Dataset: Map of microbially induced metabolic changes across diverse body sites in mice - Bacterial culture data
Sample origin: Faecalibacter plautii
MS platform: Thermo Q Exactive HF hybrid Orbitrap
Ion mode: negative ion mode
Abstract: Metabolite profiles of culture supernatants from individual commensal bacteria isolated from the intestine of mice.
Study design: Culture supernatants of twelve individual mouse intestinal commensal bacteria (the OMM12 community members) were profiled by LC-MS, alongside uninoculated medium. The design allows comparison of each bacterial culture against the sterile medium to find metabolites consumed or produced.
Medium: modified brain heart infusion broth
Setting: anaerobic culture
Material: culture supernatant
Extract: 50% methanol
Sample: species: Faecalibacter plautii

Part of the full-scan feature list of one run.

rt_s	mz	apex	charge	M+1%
384	146.908	1.6e4	-	-
384	424.935	1.6e4	-	-
384	460.881	1.3e4	-	-
385	112.975	3.7e4	-	-
385	478.850	3.5e4	-	-
385	369.176	3.7e4	-	-
385	112.977	3.4e4	-	-
385	112.995	3.2e4	-	-
385	179.883	2.0e4	-	-
385	266.937	1.7e4	-	-
385	674.854	1.5e4	-	-
385	690.828	1.4e4	-	-
385	229.118	1.4e4	-	-
385	398.885	1.3e4	-	-
385	220.964	1.3e4	-	-
385	435.892	1.1e4	-	-
386	396.889	3.0e4	-	-
386	706.850	2.1e4	-	-
386	638.862	1.1e4	-	-
386	112.993	3.5e4	-	-
386	112.665	1.8e4	-	-
386	180.927	1.7e4	-	-
386	316.842	1.6e4	-	-
386	198.944	1.6e4	-	-
386	348.118	1.4e4	-	-
386	391.207	1.1e4	-	-
387	113.009	9.6e4	-	-
387	437.275	2.9e4	-	-
387	112.960	2.8e4	-	-
387	636.817	2.5e4	-	-
387	248.886	2.5e4	-	-
387	470.899	2.1e4	-	-
387	704.804	2.1e4	-	-
387	100.933	1.7e4	-	-
387	542.244	1.4e4	-	-
387	551.281	1.3e4	-	-
388	688.830	7.7e4	-	-
388	478.850	4.6e4	-	-
388	614.824	3.2e4	-	-
388	328.902	3.0e4	-	-
388	287.970	2.8e4	-	-
388	324.906	2.2e4	-	-
388	256.919	2.2e4	-	-
388	464.876	1.9e4	-	-
388	423.944	1.6e4	-	-
388	410.863	9.7e4	1	12
388	102.948	9.0e4	-	-
388	84.990	8.7e4	-	-
388	266.931	7.1e4	-	-
388	159.869	4.9e4	-	-
388	500.842	3.4e4	-	-
388	568.829	3.2e4	-	-
388	622.841	2.3e4	-	-
388	396.893	1.3e4	-	-
388	158.014	1.2e4	-	-
388	531.866	1.2e4	-	-
388	742.841	1.2e4	-	-
389	466.077	6.1e4	1	15
389	334.924	2.7e4	-	-
389	306.156	1.7e4	-	-
389	352.161	1.5e4	-	-
390	94.980	4.9e4	-	-
390	162.968	1.6e4	-	-
390	144.077	1.4e4	-	-
390	259.918	1.3e4	-	-
390	123.911	3.4e4	-	-
390	112.960	2.8e4	1	16
390	534.065	2.5e4	-	-
390	427.181	2.0e4	-	-
390	367.905	1.9e4	-	-
390	282.905	1.5e4	-	-
390	248.887	1.5e4	-	-
390	180.927	1.3e4	-	-
390	342.129	1.3e4	-	-
390	494.824	1.2e4	-	-
390	306.093	1.2e4	-	-
391	365.056	6.7e4	1	13
391	265.936	3.7e4	-	-
391	350.892	3.2e4	-	-
391	112.995	3.1e4	-	-
391	501.030	2.5e4	-	-
391	625.333	2.3e4	-	-
391	449.017	1.8e4	-	-
391	226.799	1.6e4	-	-
391	569.017	1.6e4	-	-
391	381.030	1.6e4	-	-
391	319.051	1.6e4	-	-
391	313.043	1.5e4	-	-
391	621.846	1.5e4	-	-
391	165.902	1.2e4	-	-
391	234.831	1.1e4	-	-
391	130.957	1.0e5	-	-
391	84.990	8.8e4	-	-
391	300.191	5.5e4	1	14
391	433.043	4.6e4	-	-
391	192.928	4.0e4	-	-
391	185.056	2.5e4	-	-
391	112.977	2.4e4	-	-
391	368.178	2.1e4	-	-
391	637.005	1.1e4	-	-
392	121.913	8.1e4	-	-
392	113.989	2.8e4	-	-
392	517.004	1.3e4	-	-
393	279.134	2.2e4	-	-
393	327.133	1.6e4	-	-
393	420.072	3.0e4	-	-
393	112.975	2.4e4	-	-
393	423.148	1.1e4	-	-
394	179.055	4.3e4	-	-
394	355.161	2.6e4	1	18
394	364.868	1.8e4	-	-
394	274.889	1.1e4	-	-
395	75.008	1.1e4	-	-
395	112.993	2.7e4	-	-
395	112.975	2.4e4	-	-
395	98.906	1.4e4	-	-
396	280.907	1.0e5	-	-
396	410.863	8.9e4	-	-
396	281.111	5.9e4	1	13
396	268.177	2.9e4	-	-
396	414.064	2.7e4	-	-
396	113.011	2.6e4	-	-
396	432.855	2.4e4	-	-
396	243.170	1.4e4	-	-
396	542.244	1.2e4	-	-
396	190.842	1.2e4	-	-
396	417.085	1.2e4	-	-
397	102.948	9.7e4	-	-
397	256.093	2.5e4	-	-
397	482.051	2.2e4	-	-
397	112.995	2.1e4	-	-
397	349.098	1.7e4	-	-
397	550.039	1.6e4	-	-
397	84.990	7.9e4	-	-
397	113.007	4.6e4	-	-
397	192.928	4.1e4	-	-
397	426.836	1.3e4	-	-
397	112.665	1.2e4	-	-
397	113.307	1.2e4	-	-
398	159.869	1.0e5	-	-
398	331.107	6.1e4	-	-
398	329.110	4.4e4	-	-
398	389.145	1.1e4	-	-
398	390.879	9.4e4	-	-
398	442.892	6.9e4	-	-
398	458.866	6.7e4	-	-
398	376.902	5.5e4	-	-
398	324.888	5.1e4	-	-
398	256.901	4.7e4	-	-
398	226.801	4.7e4	-	-
398	316.873	3.8e4	-	-
398	384.860	3.1e4	-	-
398	474.840	2.1e4	-	-
398	228.798	1.3e4	-	-
398	315.098	1.2e4	-	-
399	136.909	9.2e4	-	-
399	302.834	8.0e4	-	-
399	182.896	6.0e4	-	-
399	290.854	5.9e4	-	-
399	362.789	3.5e4	-	-
399	186.917	3.0e4	-	-
399	414.803	2.8e4	-	-
399	360.792	2.7e4	-	-
399	120.928	1.5e4	-	-
399	178.903	1.1e4	-	-
400	125.873	1.1e5	-	-
400	181.837	1.1e5	-	-
400	302.065	5.0e4	-	-
400	440.678	3.9e4	-	-
400	183.834	3.5e4	-	-
400	265.850	2.6e4	-	-
400	506.624	2.5e4	-	-
400	305.069	1.9e4	-	-
400	319.081	1.8e4	-	-
400	92.934	1.7e4	-	-
400	422.656	1.6e4	-	-
400	304.062	1.6e4	-	-
400	267.847	1.6e4	-	-
400	92.933	1.6e4	-	-
400	394.007	1.6e4	-	-
400	364.786	1.4e4	-	-
400	162.855	1.1e4	-	-
400	247.111	9.2e4	1	11
400	398.693	6.1e4	-	-
400	520.601	5.8e4	-	-
400	321.078	2.8e4	-	-
400	297.100	2.8e4	-	-
400	498.636	2.1e4	-	-
400	92.932	1.5e4	-	-
400	177.859	1.4e4	-	-
400	308.779	1.2e4	-	-
400	508.621	1.2e4	-	-
401	458.649	9.1e4	-	-
401	435.991	3.9e4	-	-
401	221.902	3.9e4	-	-
401	356.709	3.7e4	-	-
401	562.586	3.4e4	-	-
401	332.749	3.3e4	-	-
401	478.617	3.3e4	-	-
401	391.137	2.7e4	-	-
